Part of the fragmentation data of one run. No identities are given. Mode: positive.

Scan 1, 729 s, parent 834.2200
91.0573 81
149.0451 9
167.0556 23
223.0639 24
225.0428 30
239.0956 9
268.9783 16
281.0511 11
285.0090 65
299.0609 81
303.0198 7
355.0701 100
357.0672 7
359.0287 59
371.1021 20
373.0823 10
429.0886 23
447.3471 7

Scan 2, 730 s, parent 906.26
91.0574 87
149.0447 18
167.0556 51
221.0843 19
225.0431 46
239.0949 74
268.9778 8
281.0511 10
285.0091 35
295.1022 7
299.0610 77
344.9763 11
355.0699 76
359.0286 100
373.0800 9
418.9979 11
429.0886 56
447.3456 8

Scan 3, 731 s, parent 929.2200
91.0573 32
167.0553 11
286.0098 6
287.0063 14
299.0614 11
300.0604 10
301.0596 14
355.0706 13
356.0710 12
357.0695 18
358.0683 12
359.0277 6
360.0268 8
361.0272 12
362.0275 6
431.0871 10
447.3471 6
929.2263 100

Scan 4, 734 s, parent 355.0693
82.9450 10
90.9766 16
91.0574 100
158.9640 3
266.9967 4
268.9777 26
285.0092 89
303.0194 5
355.0701 80

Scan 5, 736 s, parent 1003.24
91.0574 66
167.0554 10
239.0946 9
285.0103 27
287.0067 20
299.0604 23
300.0614 12
301.0569 12
331.7538 7
355.0694 22
356.0710 25
357.0688 40
358.0687 31
359.0281 20
360.0287 7
361.0261 33
362.0269 8
1003.2452 100

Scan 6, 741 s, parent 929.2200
91.0573 19
92.0566 4
167.0560 4
169.0524 3
223.0634 4
285.0097 6
286.0108 4
287.0078 4
299.0611 9
301.0594 11
356.0699 12
357.0678 16
358.0676 5
359.0290 4
361.0273 11
362.0299 5
363.0312 4
929.2278 100

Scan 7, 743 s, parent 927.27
91.0574 100
149.0449 13
167.0559 21
223.0637 13
225.0435 15
285.0089 39
286.0093 25
287.0056 22
299.0604 36
300.0615 27
301.0585 17
355.0714 57
356.0703 55
357.0679 40
358.0681 21
359.0287 34
360.0291 33
361.0263 27

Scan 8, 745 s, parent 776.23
91.0573 82
149.0448 14
167.0554 32
223.0637 31
225.0429 30
268.9779 15
281.0503 10
283.0298 7
285.0091 75
297.0817 8
299.0610 100
303.0194 7
355.0700 98
359.0285 67
371.1012 25
373.0807 9
429.0885 23
447.3466 7

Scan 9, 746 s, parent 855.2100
91.0574 20
167.0553 3
225.0430 3
285.0067 3
287.0070 10
299.0624 4
300.0638 3
301.0592 9
302.0609 3
355.0706 4
356.0714 5
357.0704 14
358.0689 11
359.0281 3
359.0683 4
361.0281 11
362.0283 3
855.2064 100

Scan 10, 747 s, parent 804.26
137.0006 26
211.0201 8
285.0385 12
286.0387 8
299.0623 4
359.0581 41
360.0590 28
467.1017 35
468.1025 56
541.1210 48
542.1210 100
616.1433 7

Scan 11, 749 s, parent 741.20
91.0573 35
149.0446 17
167.0553 42
221.0851 4
225.0434 10
239.0947 15
281.0501 10
283.0303 8
285.0088 4
299.0609 100
342.9976 8
344.9766 20
355.0691 8
359.0289 39
415.0346 15

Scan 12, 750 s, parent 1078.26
91.0574 42
167.0562 7
285.0096 12
286.0105 6
287.0074 21
299.0597 9
300.0606 9
301.0596 21
355.0708 10
356.0706 11
357.0688 32
358.0688 26
359.0677 10
360.0284 7
361.0263 24
362.0287 8
602.4216 7
1078.2605 100

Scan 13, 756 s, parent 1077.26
91.0574 94
167.0554 26
225.0427 18
285.0094 33
286.0080 32
287.0052 30
299.0622 30
300.0615 26
301.0575 35
355.0705 35
356.0703 44
357.0685 48
358.0685 22
359.0275 20
360.0282 27
361.0261 38
362.0258 18
1077.2625 100

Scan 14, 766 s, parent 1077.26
91.0574 100
167.0555 32
285.0085 38
286.0080 29
287.0060 32
299.0604 48
300.0619 28
301.0589 39
355.0705 41
356.0709 42
357.0684 54
358.0685 34
359.0284 30
360.0287 27
361.0269 44
362.0259 20
447.3449 18
1077.2618 94

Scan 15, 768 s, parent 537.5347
281.2946 31
282.2786 100
299.3049 22
537.5335 7

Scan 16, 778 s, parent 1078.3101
91.0574 100
93.0541 20
167.0558 31
285.0085 29
286.0097 25
287.0074 44
299.0620 36
300.0622 23
301.0594 36
302.0592 20
355.0714 35
356.0714 32
357.0688 55
358.0684 34
359.0275 21
359.0688 24
360.0283 26
361.0267 50

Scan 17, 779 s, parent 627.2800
91.0574 27
167.0553 6
223.0640 13
224.0652 6
225.0424 9
226.0436 6
285.0092 22
286.0097 15
299.0619 20
300.0619 18
355.0701 27
356.0709 37
359.0294 10
360.0287 15
371.1002 7
372.1033 10
430.0913 8
627.2852 100

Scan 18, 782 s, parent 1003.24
91.0574 55
167.0555 18
285.0084 16
286.0088 13
287.0067 20
299.0612 23
300.0613 18
301.0594 18
355.0701 20
356.0709 18
357.0679 30
358.0684 19
359.0294 15
360.0286 16
361.0267 24
362.0272 13
431.0866 10
1003.2457 100

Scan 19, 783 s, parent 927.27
91.0574 100
167.0553 29
223.0636 16
225.0433 17
285.0092 54
286.0109 27
287.0070 21
299.0609 52
300.0613 30
301.0586 30
355.0705 59
356.0713 57
357.0684 51
358.0683 30
359.0287 40
360.0276 31
361.0271 34
431.0863 18

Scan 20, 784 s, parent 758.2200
91.0574 30
149.0450 8
167.0554 37
221.0838 4
225.0430 18
239.0953 20
281.0506 11
285.0091 7
299.0612 100
344.9768 13
355.0702 17
359.0281 39
415.0348 16
429.0891 11
503.1086 3

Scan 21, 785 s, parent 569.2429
80.9479 1
82.9449 1
90.9766 22
158.9643 13
160.9686 2
161.9060 1
226.9517 20
228.9558 13
254.0573 1
354.1728 1
430.2825 1
489.3016 2
569.2427 100

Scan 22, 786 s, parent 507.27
83.0860 3
90.9765 14
95.0856 3
109.1014 5
176.9925 42
195.0032 100
259.1422 4
269.0389 4
313.2737 57
353.2647 4
371.1017 3
415.2217 18
489.2565 18

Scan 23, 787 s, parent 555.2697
198.9743 100
203.1496 4
216.9855 4
382.1970 4
463.2198 51
555.2690 60

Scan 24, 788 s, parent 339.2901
81.0700 20
83.0857 26
85.1013 4
95.0853 26
97.1013 17
107.0857 5
109.1012 18
111.1170 3
121.1011 13
123.1167 5
135.1169 11
149.1329 11
167.0775 2
198.7722 3
265.2534 3
281.0869 3
339.2892 100

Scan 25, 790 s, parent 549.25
136.9312 4
154.9419 19
172.9526 24
190.9619 4
192.9565 4
210.9678 20
228.9785 30
232.9279 13
246.9887 8
250.9384 3
282.9071 4
321.2107 13
339.2202 26
457.2029 17
475.2132 100
493.2226 15
549.2482 28

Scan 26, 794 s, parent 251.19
84.9594 5
115.0749 4
117.0909 100
118.8934 4
135.1014 4
175.1330 21
176.9392 4
232.9279 5

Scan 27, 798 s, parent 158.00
78.9971 10
87.0441 5
97.0076 41
106.9919 49
125.0025 100

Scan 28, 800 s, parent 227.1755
83.0856 6
100.1120 100
209.1648 28
227.1758 44

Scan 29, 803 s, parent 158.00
78.9972 10
97.0076 42
106.9919 50
111.9681 3
125.0025 100

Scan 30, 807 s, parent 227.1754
83.0856 7
100.1121 100
203.9382 3
209.1649 36
227.1756 46

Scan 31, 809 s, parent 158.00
78.9972 11
97.0076 41
106.9919 49
111.9683 4
125.0025 100

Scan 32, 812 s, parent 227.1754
83.0858 7
100.1120 100
203.9382 5
208.9439 6
209.1649 37
221.9047 4
227.1755 51

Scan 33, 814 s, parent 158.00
78.9972 9
97.0076 41
106.9919 48
111.9682 4
125.0025 100

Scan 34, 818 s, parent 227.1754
83.0856 8
100.1120 100
203.9389 5
208.9440 5
209.1651 33
221.9048 4
227.1757 44

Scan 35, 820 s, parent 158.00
78.9972 9
97.0076 41
106.9919 48
111.9682 3
125.0025 100

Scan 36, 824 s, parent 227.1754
83.0856 6
100.1121 100
203.9388 5
208.9432 5
209.1649 38
227.1758 41

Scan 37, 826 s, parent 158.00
78.9972 10
97.0076 40
106.9919 45
111.9682 3
125.0025 100

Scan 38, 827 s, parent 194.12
82.9332 4
107.0489 2
118.9542 1
121.0649 5
135.0440 40
141.9705 12
142.9778 7
149.0598 9
170.9726 17
194.1174 100

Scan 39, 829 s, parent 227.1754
83.0859 6
100.1120 100
203.9383 7
208.9447 4
209.1648 30
227.1755 41

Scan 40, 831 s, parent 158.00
78.9971 10
97.0076 42
106.9919 49
111.9684 3
125.0025 100

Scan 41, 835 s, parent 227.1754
83.0856 5
100.1120 100
203.9384 5
209.1648 32
227.1755 39

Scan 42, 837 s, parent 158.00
78.9971 10
97.0076 43
106.9919 53
125.0025 100

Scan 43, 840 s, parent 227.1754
83.0857 7
100.1120 100
203.9388 5
209.1648 34
227.1757 46

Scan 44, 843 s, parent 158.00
78.9972 11
97.0076 42
106.9919 48
125.0025 100

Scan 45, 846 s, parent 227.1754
83.0856 6
100.1121 100
203.9385 5
209.1651 38
227.1756 47

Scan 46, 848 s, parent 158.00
78.9972 12
97.0076 42
106.9919 53
125.0025 100

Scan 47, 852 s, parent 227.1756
83.0856 5
100.1121 100
209.1650 30
227.1758 41

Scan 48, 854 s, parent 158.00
78.9972 10
97.0076 40
106.9919 47
125.0025 100

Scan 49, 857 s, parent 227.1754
83.0855 5
100.1120 100
203.9382 5
209.1650 27
227.1757 44

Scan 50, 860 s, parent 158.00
78.9971 10
97.0076 44
106.9919 51
125.0025 100

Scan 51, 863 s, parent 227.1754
83.0856 6
100.1120 100
203.9384 4
209.1650 33
227.1757 45

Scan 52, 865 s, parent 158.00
78.9971 10
97.0076 42
106.9919 48
125.0025 100

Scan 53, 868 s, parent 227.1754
83.0856 7
100.1120 100
209.1649 31
227.1755 51

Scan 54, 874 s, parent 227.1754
83.0857 8
100.1120 100
209.1649 32
227.1756 47

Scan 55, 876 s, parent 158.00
78.9971 9
97.0076 40
106.9919 48
125.0025 100

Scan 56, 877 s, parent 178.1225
88.0215 4
91.0540 13
119.0491 44
178.1225 100

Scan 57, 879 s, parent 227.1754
83.0856 7
100.1120 100
209.1648 37
227.1753 47

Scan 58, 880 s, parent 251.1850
99.0804 4
115.0755 7
117.0909 100
175.1324 14
219.8145 3
222.9429 4
251.1854 13

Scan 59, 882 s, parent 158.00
78.9972 10
97.0076 39
106.9919 46
125.0025 100

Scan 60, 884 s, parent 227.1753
100.1121 100
209.1650 32
227.1758 43

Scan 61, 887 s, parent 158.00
78.9972 10
97.0076 46
106.9919 51
125.0025 100

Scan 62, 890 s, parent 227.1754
83.0857 5
100.1120 100
209.1649 34
227.1756 40

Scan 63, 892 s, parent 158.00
78.9972 10
97.0076 40
106.9919 45
125.0025 100

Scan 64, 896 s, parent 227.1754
83.0856 7
100.1121 100
203.9380 4
209.1650 31
227.1757 43

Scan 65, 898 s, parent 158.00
78.9971 10
97.0076 43
106.9919 51
125.0024 100

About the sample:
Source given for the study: environmental samples
Mass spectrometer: Q Exactive
Preparation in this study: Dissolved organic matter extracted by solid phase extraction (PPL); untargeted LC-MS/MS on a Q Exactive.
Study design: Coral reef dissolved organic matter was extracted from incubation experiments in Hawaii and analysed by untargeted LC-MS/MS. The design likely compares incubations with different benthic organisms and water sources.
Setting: coral reef incubation experiment
Extract: solid phase extraction PPL
Material: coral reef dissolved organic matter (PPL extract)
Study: Coral reef DOM - REACTOME Hawaii 2017
